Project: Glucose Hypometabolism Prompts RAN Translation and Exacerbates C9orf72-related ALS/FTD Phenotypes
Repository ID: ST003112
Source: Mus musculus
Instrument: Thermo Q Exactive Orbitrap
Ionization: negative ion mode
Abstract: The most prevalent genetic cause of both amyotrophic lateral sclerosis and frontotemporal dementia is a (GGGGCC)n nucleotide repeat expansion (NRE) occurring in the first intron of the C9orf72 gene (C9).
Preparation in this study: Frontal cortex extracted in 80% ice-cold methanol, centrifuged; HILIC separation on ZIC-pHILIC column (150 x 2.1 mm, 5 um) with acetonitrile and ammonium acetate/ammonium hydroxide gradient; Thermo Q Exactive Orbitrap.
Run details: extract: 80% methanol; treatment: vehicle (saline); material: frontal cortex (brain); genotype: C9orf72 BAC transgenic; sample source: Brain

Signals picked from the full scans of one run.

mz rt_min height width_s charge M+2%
119.030 3.90 2.9e4 18 - -
308.100 3.93 3.2e4 19 - -
128.030 3.93 2.2e4 19 - -
98.949 3.95 1.8e4 12 - -
188.986 3.97 1.0e5 12 - -
129.030 3.97 7.4e4 15 - -
236.092 3.97 3.5e4 27 - -
248.079 3.97 3.3e4 21 - -
206.082 3.99 2.1e4 33 - -
141.011 3.99 1.8e4 33 - -
202.108 4.04 4.7e4 27 - -
128.030 4.06 1.8e4 5 - -
87.020 4.11 6.1e4 16 - -
181.992 4.11 1.5e4 15 - -
119.038 4.13 5.5e4 21 - -
223.082 4.13 1.6e4 56 - -
220.944 4.15 2.4e4 101 - -
159.030 4.25 6.6e4 23 - -
128.030 4.29 1.7e4 8 - -
119.030 4.34 2.4e4 14 - -
133.052 4.34 1.7e4 16 - -
119.039 4.36 3.1e4 80 - -
222.026 4.36 2.7e4 20 - -
141.011 4.38 1.9e4 45 - -
172.098 4.40 3.2e4 29 - -
166.051 4.50 1.6e5 15 1 -
263.044 4.50 3.7e4 16 - -
290.063 4.50 3.4e4 14 - -
119.070 4.50 1.7e4 20 - -
227.067 4.52 1.5e5 15 1 -
287.088 4.52 9.4e4 16 1 -
146.966 4.52 3.3e4 89 - -
232.979 4.52 2.5e4 42 - -
160.077 4.54 1.8e4 101 - -
125.900 4.59 4.2e4 19 - -
111.015 4.59 1.8e4 12 - -
168.836 4.63 1.2e5 104 - -
174.829 4.63 3.8e4 84 - -
112.017 4.63 3.3e4 14 - -
195.855 4.63 2.3e4 87 - -
170.833 4.65 1.8e5 104 - -
172.830 4.65 9.4e4 101 - -
193.023 4.65 5.5e4 12 - -
151.012 4.65 4.2e4 11 - -
133.992 4.65 2.5e4 16 - -
176.826 4.65 1.7e4 23 - -
162.077 4.68 2.8e4 15 - -
128.040 4.68 2.2e4 32 - -
295.068 4.70 4.4e4 16 - -
205.071 4.70 3.2e4 18 - -
197.852 4.70 2.7e4 80 - -
119.069 4.70 2.1e4 89 - -
203.092 4.70 1.8e4 23 - -
192.066 4.72 3.7e4 24 - -
132.982 4.72 3.3e4 101 - -
149.944 4.74 2.0e4 76 - -
112.989 4.77 2.6e4 11 - -
147.066 4.79 3.0e4 15 - -
220.065 4.84 3.4e4 16 - -
256.995 4.84 1.7e4 93 - -
141.011 4.86 2.1e4 22 - -
159.102 4.88 2.6e4 21 - -
147.946 4.90 3.5e4 97 - -
125.900 4.95 3.6e4 11 - -
119.031 4.97 2.2e4 6 - -
142.957 4.99 5.7e4 10 - -
466.050 4.99 1.7e4 10 - -
381.009 4.99 1.7e4 25 - -
112.999 5.01 2.1e5 147 - -
138.987 5.01 4.0e4 109 - -
122.072 5.01 3.4e4 98 - -
530.043 5.01 1.6e4 10 - -
161.045 5.03 1.2e5 31 - -
205.035 5.03 7.6e4 18 - -
237.091 5.03 4.9e4 13 - -
105.017 5.03 2.3e4 15 - -
152.072 5.03 2.3e4 103 - -
283.028 5.03 2.1e4 46 - -
187.061 5.03 1.6e4 87 - -
157.006 5.03 1.5e4 88 - -
201.124 5.05 3.2e4 8 - -
242.966 5.05 2.3e4 111 - -
192.958 5.05 1.9e4 12 - -
189.040 5.05 1.9e4 13 - -
211.097 5.05 1.7e4 22 - -
219.175 5.07 9.3e4 5 - -
125.900 5.07 4.5e4 7 - -
158.126 5.07 4.2e4 5 - -
452.078 5.07 2.1e4 16 - -
158.118 5.07 2.0e4 15 - -
238.127 5.07 1.9e4 20 - -
311.169 5.07 1.7e4 50 - -
227.140 5.07 1.6e4 9 - -
188.093 5.09 9.5e4 14 - -
134.041 5.09 9.1e4 19 - -
122.022 5.09 2.7e4 25 - -
235.034 5.09 2.0e4 5 - -
441.119 5.11 3.9e4 10 - -
262.955 5.11 2.5e4 28 - -
157.014 5.11 2.3e4 6 - -
127.076 5.11 2.3e4 105 - -
292.085 5.11 2.3e4 19 - -
326.175 5.11 2.2e4 7 - -
555.167 5.13 6.7e4 13 - -
271.105 5.13 3.3e4 268 - -
816.254 5.13 3.1e4 10 - -
148.044 5.13 3.0e4 12 - -
141.055 5.13 2.8e4 91 - -
158.989 5.13 2.5e4 16 - -
149.027 5.13 2.4e4 10 - -
201.077 5.13 2.3e4 12 - -
312.095 5.15 2.4e5 14 1 -
237.124 5.15 1.0e5 41 - -
170.997 5.15 8.7e4 31 - -
409.117 5.15 5.2e4 23 - -
504.220 5.15 4.8e4 11 - -
408.100 5.15 4.7e4 22 - -
380.082 5.15 4.0e4 12 - -
272.057 5.15 3.2e4 7 - -
238.994 5.15 2.9e4 23 - -
241.217 5.15 2.8e4 32 - -
267.086 5.17 1.8e5 16 - -
81.529 5.17 1.7e5 16 - -
430.095 5.17 1.5e5 24 1 -
288.072 5.17 1.0e5 14 - -
636.163 5.17 9.6e4 18 - -
107.036 5.17 7.8e4 17 - -
364.066 5.17 7.1e4 17 - -
328.063 5.17 5.8e4 8 - -
424.089 5.17 5.8e4 17 - -
83.025 5.17 5.8e4 112 - -
436.194 5.17 5.5e4 20 - -
719.163 5.17 4.5e4 24 1 -
324.048 5.17 3.8e4 12 - -
313.090 5.17 3.5e4 8 - -
395.132 5.17 3.2e4 16 - -
623.174 5.17 3.0e4 8 - -
445.147 5.17 2.5e4 10 - -
191.020 5.19 1.3e5 24 - -
178.051 5.19 1.1e5 16 - -
352.105 5.19 1.0e5 27 - -
370.074 5.19 8.6e4 19 - -
231.044 5.19 8.5e4 12 - -
350.071 5.19 7.0e4 13 - -
807.272 5.19 6.2e4 13 - -
498.141 5.19 5.8e4 10 - -
559.182 5.19 5.3e4 14 - -
615.189 5.19 4.6e4 16 - -
366.015 5.19 4.5e4 18 - -
332.061 5.19 4.3e4 13 - -
125.900 5.19 4.2e4 23 - -
197.057 5.19 3.9e4 5 - -
119.039 5.19 3.6e4 102 - -
388.073 5.19 3.1e4 25 - -
356.121 5.19 3.0e4 10 - -
446.069 5.19 3.0e4 17 - -
310.097 5.19 2.8e4 13 - -
126.936 5.21 9.7e4 12 - -
128.933 5.21 8.2e4 7 - -
173.045 5.21 6.7e4 20 - -
134.054 5.21 5.5e4 18 - -
231.135 5.21 4.1e4 16 - -
135.031 5.21 3.6e4 13 - -
172.098 5.21 2.4e4 7 - -
326.922 5.21 2.1e4 14 - -
306.068 5.21 2.1e4 17 - -
134.089 5.23 7.7e4 18 - -
134.007 5.23 5.6e4 22 - -
309.095 5.23 5.2e4 12 - -
239.140 5.23 4.9e4 38 - -
331.089 5.23 3.9e4 14 - -
139.007 5.23 3.7e4 28 - -
639.160 5.23 3.4e4 13 - -
466.101 5.23 3.2e4 16 - -
122.072 5.23 3.2e4 20 - -
326.067 5.23 2.4e4 16 - -
116.972 5.25 8.0e4 309 - -
185.056 5.25 4.8e4 17 - -
133.014 5.25 3.7e4 160 - -
141.022 5.25 3.2e4 29 - -
185.045 5.25 2.7e4 7 - -
325.306 5.25 2.6e4 13 - -
119.001 5.25 2.3e4 16 - -
305.023 5.27 6.1e4 26 - -
238.108 5.27 3.6e4 20 - -
141.011 5.27 2.7e4 11 - -
281.248 5.27 2.6e4 75 - -
211.097 5.27 2.1e4 104 - -
236.060 5.27 1.9e4 6 - -
391.142 5.29 7.2e4 11 - -
119.030 5.29 3.2e4 27 - -
121.004 5.29 2.6e4 61 - -
189.040 5.29 2.2e4 11 - -
223.020 5.31 1.9e5 42 - -
160.077 5.31 1.9e4 69 - -
192.103 5.31 1.6e4 15 - -
299.006 5.33 1.1e5 26 - -
246.981 5.33 7.4e4 197 - -
490.117 5.33 5.3e4 28 - -
122.033 5.33 2.9e4 53 - -
364.106 5.33 2.7e4 10 - -
133.052 5.33 2.4e4 40 - -
201.113 5.33 1.8e4 27 - -
170.024 5.35 1.2e5 11 - -
263.012 5.35 5.2e4 32 - -
134.043 5.35 5.2e4 11 - -
401.144 5.35 4.0e4 10 - -
172.021 5.35 3.8e4 11 - -
466.051 5.35 2.7e4 17 - -
138.030 5.35 2.1e4 15 - -
226.108 5.35 1.5e4 24 - -
170.833 5.37 4.7e4 15 - -
124.991 5.37 4.0e4 9 - -
448.040 5.37 3.7e4 20 - -
381.009 5.37 3.6e4 31 - -
294.993 5.37 3.2e4 27 - -
111.056 5.37 3.0e4 11 - -
197.042 5.39 1.4e5 15 1 -
167.035 5.39 3.1e4 162 - -
286.973 5.39 2.1e4 27 - -
137.967 5.39 1.9e4 169 - -
387.026 5.39 1.9e4 31 - -
224.023 5.39 1.7e4 11 - -
119.030 5.41 3.0e4 28 - -
114.936 5.43 8.2e4 46 - -
172.830 5.43 2.8e4 14 - -
141.011 5.43 2.8e4 61 - -
168.836 5.46 3.6e4 14 - -
345.015 5.46 2.5e4 28 - -
365.031 5.46 1.6e4 30 - -
185.154 5.46 1.5e4 113 - -
215.993 5.48 5.3e4 43 - -
328.984 5.48 2.5e4 28 - -
181.009 5.52 8.1e4 33 - -
175.097 5.52 2.5e4 16 - -
123.902 5.54 1.2e5 278 - -
186.113 5.54 2.3e4 14 - -
112.046 5.54 1.9e4 13 - -
132.038 5.56 1.6e4 17 - -
142.996 5.59 2.7e4 41 - -
276.931 5.59 2.1e4 24 - -
100.985 5.61 3.4e4 53 - -
128.040 5.63 2.2e4 43 - -
127.997 5.63 1.6e4 134 - -
146.028 5.65 1.1e5 12 - -
113.049 5.65 4.3e4 13 - -
256.995 5.65 1.8e4 49 - -
146.966 5.65 1.5e4 22 - -
174.023 5.67 5.8e4 10 - -
176.038 5.70 1.3e5 14 - -
340.924 5.70 3.7e4 22 1 -
422.927 5.70 1.5e4 21 - -
258.921 5.76 1.9e4 24 - -
127.040 5.78 7.6e4 33 1 -
251.078 5.78 1.5e4 20 - -
187.109 5.80 3.6e4 20 - -
242.966 5.80 2.4e4 33 - -
148.061 5.80 1.7e4 22 - -
423.043 5.83 2.5e4 18 - -
347.047 5.85 6.1e4 18 - -
119.030 5.85 2.9e4 20 - -
112.988 5.85 2.1e4 7 - -
171.834 5.85 1.5e4 10 - -
118.918 5.87 1.4e5 12 - -
150.002 5.87 4.0e4 164 - -
119.039 5.87 3.3e4 98 - -
362.987 5.87 2.3e4 10 - -
360.998 5.87 2.1e4 13 - -
435.089 5.89 2.5e4 14 - -
176.826 5.89 2.2e4 14 - -
119.001 5.89 2.0e4 10 - -
280.036 5.89 1.9e4 10 - -
365.046 5.89 1.7e4 18 - -
105.019 5.91 9.8e4 149 - -
200.056 5.91 9.2e4 17 - -
509.113 5.91 8.4e4 12 1 -
341.039 5.91 6.1e4 17 - -
147.066 5.91 5.9e4 14 - -
385.086 5.91 3.3e4 14 - -
401.051 5.91 2.9e4 14 - -
301.021 5.91 2.8e4 14 - -
531.096 5.91 2.8e4 10 - -
112.015 5.91 2.5e4 155 - -
525.087 5.91 2.0e4 8 - -
234.158 5.91 1.8e4 151 - -
518.144 5.91 1.8e4 13 - -
391.021 5.91 1.7e4 65 - -
383.076 5.91 1.6e4 13 - -
363.021 5.91 1.6e4 16 - -
168.836 5.93 2.1e5 16 - -
407.068 5.93 1.5e5 18 1 -
172.830 5.93 1.4e5 16 1 47
494.121 5.93 1.0e5 10 - -
244.059 5.93 7.7e4 14 - -
591.117 5.93 4.7e4 13 - -
269.059 5.93 3.3e4 13 - -
454.150 5.93 3.2e4 13 - -
452.134 5.93 2.7e4 9 - -
483.054 5.93 2.4e4 18 - -
195.855 5.93 2.0e4 17 - -
385.073 5.93 1.8e4 16 - -
443.075 5.93 1.7e4 13 - -
119.976 5.93 1.7e4 14 - -
115.051 5.93 1.6e4 99 - -
673.120 5.93 1.6e4 9 - -
125.900 5.96 4.7e4 43 - -
429.050 5.96 4.6e4 20 - -
425.013 5.96 2.6e4 18 - -
289.067 5.96 2.2e4 16 - -
413.167 5.96 1.9e4 12 - -
145.087 5.96 1.8e4 156 - -
197.852 5.96 1.8e4 18 - -
380.040 5.96 1.6e4 10 - -
149.944 5.98 2.2e4 47 - -
112.922 5.98 2.1e4 49 - -
489.073 5.98 2.0e4 17 - -
536.153 5.98 1.7e4 18 - -
88.988 5.98 1.6e4 95 - -
127.897 6.00 2.2e4 63 - -
343.095 6.00 1.8e4 7 - -
378.061 6.02 7.8e4 10 - -
147.946 6.02 4.5e4 51 - -
132.868 6.02 2.9e4 22 - -
245.077 6.04 4.6e4 16 - -
305.099 6.04 2.6e4 13 - -
341.084 6.04 2.1e4 13 - -
195.087 6.06 2.1e4 17 - -
397.055 6.06 1.7e4 10 - -
191.073 6.09 5.8e4 12 - -
171.020 6.09 3.5e4 156 - -
401.082 6.09 3.0e4 12 - -
483.085 6.09 2.9e4 9 - -
190.077 6.09 1.5e4 6 - -
379.100 6.15 1.6e5 13 1 -
152.986 6.15 6.8e4 12 - -
135.072 6.15 4.5e4 12 - -
145.025 6.15 1.8e4 26 - -
220.009 6.17 1.2e5 13 - -
135.023 6.17 3.1e4 13 - -
135.040 6.17 2.7e4 10 - -
169.050 6.17 1.9e4 70 - -
473.032 6.17 1.8e4 13 - -
137.038 6.17 1.5e4 14 - -
457.058 6.19 6.2e4 15 - -
134.991 6.19 5.9e4 10 - -
533.075 6.19 4.5e4 10 - -
391.030 6.19 4.0e4 12 - -
346.119 6.19 3.7e4 12 - -
315.011 6.19 3.1e4 19 - -
336.993 6.19 2.1e4 22 - -
119.000 6.19 2.0e4 14 - -
274.993 6.19 1.8e4 17 - -
428.121 6.19 1.8e4 15 - -
299.037 6.21 2.3e5 22 - -
136.028 6.21 2.2e5 14 1 -
271.070 6.21 8.9e4 10 - -
192.990 6.21 6.6e4 18 - -
397.036 6.21 5.2e4 14 - -
451.040 6.21 4.3e4 12 - -
173.005 6.21 4.0e4 13 - -
369.037 6.21 3.1e4 9 - -
233.008 6.21 2.6e4 17 - -
451.072 6.21 2.4e4 9 - -
533.044 6.21 2.2e4 13 - -
198.027 6.21 2.2e4 10 - -
202.053 6.21 2.2e4 10 - -
294.048 6.21 2.0e4 14 - -
195.052 6.21 1.9e4 8 - -
441.224 6.21 1.8e4 74 - -
191.082 6.24 1.5e5 12 1 -
171.008 6.24 1.2e5 14 - -
309.025 6.24 8.3e4 12 - -
217.119 6.24 4.2e4 17 - -
276.931 6.24 3.8e4 31 - -
92.025 6.24 2.3e4 17 - -
140.046 6.24 2.1e4 149 - -
549.049 6.24 1.6e4 6 - -
218.037 6.26 3.6e4 19 - -
194.987 6.26 2.1e4 18 - -
219.014 6.26 2.0e4 21 - -
277.043 6.26 1.9e4 14 - -
152.046 6.26 1.9e4 161 - -
609.061 6.26 1.6e4 9 - -
192.033 6.28 1.7e5 12 1 -
258.921 6.28 3.1e4 34 - -
359.046 6.28 2.9e4 17 - -
119.030 6.28 2.9e4 16 - -
239.016 6.28 2.3e4 18 - -
163.015 6.28 2.0e4 148 - -
416.941 6.28 1.6e4 12 - -
381.028 6.28 1.6e4 14 - -
375.023 6.30 5.2e4 18 - -
198.954 6.30 2.1e4 33 - -
336.898 6.30 2.1e4 30 - -
98.967 6.32 5.6e4 19 - -
157.013 6.32 5.6e4 19 - -
309.047 6.32 2.9e4 16 - -
300.041 6.32 2.3e4 19 - -
397.004 6.32 1.7e4 22 - -
380.905 6.32 1.6e4 13 - -
